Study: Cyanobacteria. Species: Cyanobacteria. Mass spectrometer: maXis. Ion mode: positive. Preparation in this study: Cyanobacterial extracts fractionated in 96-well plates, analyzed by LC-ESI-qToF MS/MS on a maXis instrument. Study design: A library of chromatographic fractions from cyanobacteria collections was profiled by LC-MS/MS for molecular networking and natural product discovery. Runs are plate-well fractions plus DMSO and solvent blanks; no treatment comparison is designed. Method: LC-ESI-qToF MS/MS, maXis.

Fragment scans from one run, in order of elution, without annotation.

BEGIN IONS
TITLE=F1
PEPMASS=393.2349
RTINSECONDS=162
255.1643 100
271.9796 95
111.0458 93
198.8892 92
315.8044 85
238.9317 83
118.9952 82
321.0960 80
257.1136 78
253.0673 73
167.0409 72
256.9764 72
156.9754 70
181.0801 70
194.9876 70
311.1672 70
378.8907 70
233.1226 68
317.9410 68
319.0665 68
221.8994 67
327.2844 67
203.0733 65
318.9741 65
319.2407 65
174.9650 63
239.0578 63
267.0234 63
310.9601 63
330.9088 63
166.9869 62
268.9880 62
96.0590 60
257.0179 60
264.9493 60
391.2232 60
END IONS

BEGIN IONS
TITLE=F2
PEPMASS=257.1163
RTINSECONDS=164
178.9432 100
134.9555 64
179.9662 61
88.9569 47
160.0273 43
150.9308 40
162.8162 40
176.0434 39
174.9756 38
209.0498 38
109.1040 37
189.1598 36
122.0189 35
146.0011 35
159.0068 35
232.8522 35
239.1195 35
237.0996 34
100.9993 33
102.9124 33
152.9793 33
180.9432 33
205.1205 33
176.9424 32
179.0775 32
163.0728 31
196.9183 30
197.0300 30
214.9190 30
240.1639 30
149.1367 29
179.0985 29
202.0706 29
221.0465 29
103.0739 29
134.9017 29
END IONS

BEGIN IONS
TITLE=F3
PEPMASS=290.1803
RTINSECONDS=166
288.1463 100
234.0981 35
166.9921 24
232.0823 23
160.1345 23
275.1463 18
157.0753 16
172.1168 15
194.9793 14
144.9449 13
225.0829 13
265.7469 13
288.1967 13
233.0770 13
134.9569 13
149.0929 13
164.9947 13
274.2195 13
157.0528 12
245.1333 12
186.0930 12
195.0099 12
206.0993 12
176.0220 12
214.0574 11
231.0548 11
211.0833 11
116.0536 11
131.0619 11
149.1342 11
156.1388 11
153.0458 10
176.9688 10
211.1382 10
167.1001 10
178.8615 10
END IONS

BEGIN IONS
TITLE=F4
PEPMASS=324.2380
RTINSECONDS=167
289.1787 100
246.9921 62
248.9908 50
231.1385 49
191.1062 35
233.1143 34
244.9820 27
247.1308 23
205.1191 21
177.0882 18
248.1734 16
247.1712 15
174.9748 15
221.1145 14
173.0948 14
290.1803 14
188.1237 13
322.1931 12
162.9750 11
274.1107 11
231.1736 10
291.1353 10
142.8417 10
175.9774 10
187.1178 10
291.1823 10
251.1366 10
171.1297 10
107.0598 9
125.0626 9
163.0720 9
192.9673 9
204.1145 9
232.1377 9
246.9157 9
96.0590 9
END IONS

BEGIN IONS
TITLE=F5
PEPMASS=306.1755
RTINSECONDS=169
260.1108 100
231.1089 35
231.1348 25
221.1172 25
204.0491 17
288.1928 16
137.0598 16
291.1944 13
192.9865 13
288.1465 12
172.1114 12
193.1204 11
304.1803 11
183.0891 10
277.0711 10
261.1174 10
249.1844 10
289.1801 9
220.1421 9
151.0771 9
191.1083 9
147.9853 9
110.8782 9
262.1082 9
265.1116 8
221.1532 8
160.1256 8
175.0020 8
223.0989 8
304.2379 8
245.1584 7
135.8578 7
168.0509 7
135.1212 7
136.9712 7
194.9915 7
END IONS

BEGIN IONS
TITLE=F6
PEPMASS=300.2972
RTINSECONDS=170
222.0063 100
140.1397 68
162.9726 58
225.0806 56
235.1630 46
171.1219 45
209.1459 44
237.1089 34
283.0627 34
145.1055 33
183.0540 31
263.7314 31
107.0833 31
135.0864 31
212.9844 31
264.1014 30
292.7642 29
157.0803 29
162.9331 29
231.0518 29
139.0614 28
153.0852 28
223.1077 28
206.0651 28
209.0757 27
298.3102 27
165.0203 26
175.0388 26
259.0929 26
291.7639 26
223.1323 26
260.1736 26
163.1135 25
220.9282 25
264.2374 25
END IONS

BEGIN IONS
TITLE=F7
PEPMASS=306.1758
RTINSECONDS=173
260.1130 100
221.1162 37
291.1932 23
204.0497 18
231.1095 17
288.1424 16
263.0996 15
261.1173 14
179.1063 11
262.1073 10
232.0810 10
172.1156 10
207.1368 8
193.1204 8
163.0764 7
191.1062 7
116.0520 6
304.1768 6
289.1440 5
147.9883 5
217.1201 5
247.1725 5
151.0742 5
222.1174 4
230.9599 4
205.0525 4
205.1149 4
249.1790 4
292.1954 4
165.1150 3
137.0598 3
158.0697 3
237.0529 3
265.0950 3
99.9302 3
171.1168 3
END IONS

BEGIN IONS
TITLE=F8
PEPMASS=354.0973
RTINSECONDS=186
352.0742 100
298.0103 20
296.0121 19
152.9841 16
277.1038 15
189.1705 13
241.9527 13
221.0936 12
157.0901 11
294.2382 11
315.0760 11
181.1014 11
277.2132 11
194.0604 10
319.2299 10
305.1772 10
260.1797 10
215.9979 10
234.9583 10
271.1399 10
175.0676 9
182.0830 9
195.0236 9
231.1756 9
233.1467 9
265.1299 9
207.0745 9
193.0859 8
211.1525 8
262.1931 8
275.1227 8
278.6930 8
134.9729 8
179.0344 8
265.1047 8
277.1382 8
END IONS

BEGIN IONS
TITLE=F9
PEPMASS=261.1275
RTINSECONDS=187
123.0542 100
259.1296 92
216.0564 80
223.0867 78
231.1369 78
146.0755 77
159.0417 76
187.0409 74
179.8737 73
106.9856 67
182.0749 67
93.0690 65
133.0676 65
247.0562 65
219.1427 63
224.9872 63
137.9463 62
166.0417 62
224.1074 62
147.0802 60
203.1383 60
131.0846 59
181.1121 59
95.9712 58
98.9833 58
105.0675 58
161.0913 58
167.0357 58
211.1004 58
177.1355 56
145.0238 55
202.0931 55
259.1006 55
107.0844 54
149.0960 54
175.0788 54
END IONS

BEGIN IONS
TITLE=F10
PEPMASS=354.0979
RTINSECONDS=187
352.0751 100
298.0085 19
352.1693 12
296.0099 11
319.1846 10
279.1162 10
323.0889 10
352.2155 8
203.9689 8
150.9502 8
169.0894 8
228.9659 8
351.2731 8
173.1322 8
273.1505 8
174.1156 7
204.0954 7
310.9073 7
272.1571 7
303.2039 7
147.1261 7
214.0951 7
314.1031 7
187.0741 7
170.9916 7
153.0900 6
145.0958 6
311.1565 6
203.1015 6
241.9545 6
116.0526 6
186.9027 6
222.9827 6
270.1478 6
101.0392 6
109.0623 6
END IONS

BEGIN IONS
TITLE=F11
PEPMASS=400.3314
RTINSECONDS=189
322.2719 100
340.2816 49
320.2579 37
323.2761 21
321.2581 20
324.2796 17
322.9755 16
172.1157 16
398.2916 14
274.2109 13
139.0745 13
397.3075 11
161.1393 11
341.2990 11
151.0799 10
267.0558 10
150.0591 10
110.0038 10
131.0869 10
309.2428 9
294.2452 9
192.1025 9
66.0457 9
148.0328 9
127.0781 9
147.8561 9
280.9435 9
250.8307 9
276.2329 9
341.9953 9
187.1314 8
191.1466 8
241.1063 8
244.2086 8
277.2063 8
295.0821 8
END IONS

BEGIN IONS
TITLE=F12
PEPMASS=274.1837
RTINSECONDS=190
272.1500 100
233.1162 26
218.1012 19
217.0863 14
216.0845 13
211.0110 10
233.0830 9
160.0231 9
170.0113 9
166.9998 9
189.0612 8
178.9547 8
232.1845 8
212.0971 8
107.0454 8
245.1177 8
187.1070 7
200.2106 7
147.9336 7
156.0965 7
134.9869 7
158.0720 7
99.0804 7
116.0546 7
236.0916 7
115.0748 7
190.0943 7
198.0565 7
207.1005 7
243.1959 7
258.1806 7
159.1132 7
177.0138 6
197.0802 6
123.1205 6
147.0466 6
END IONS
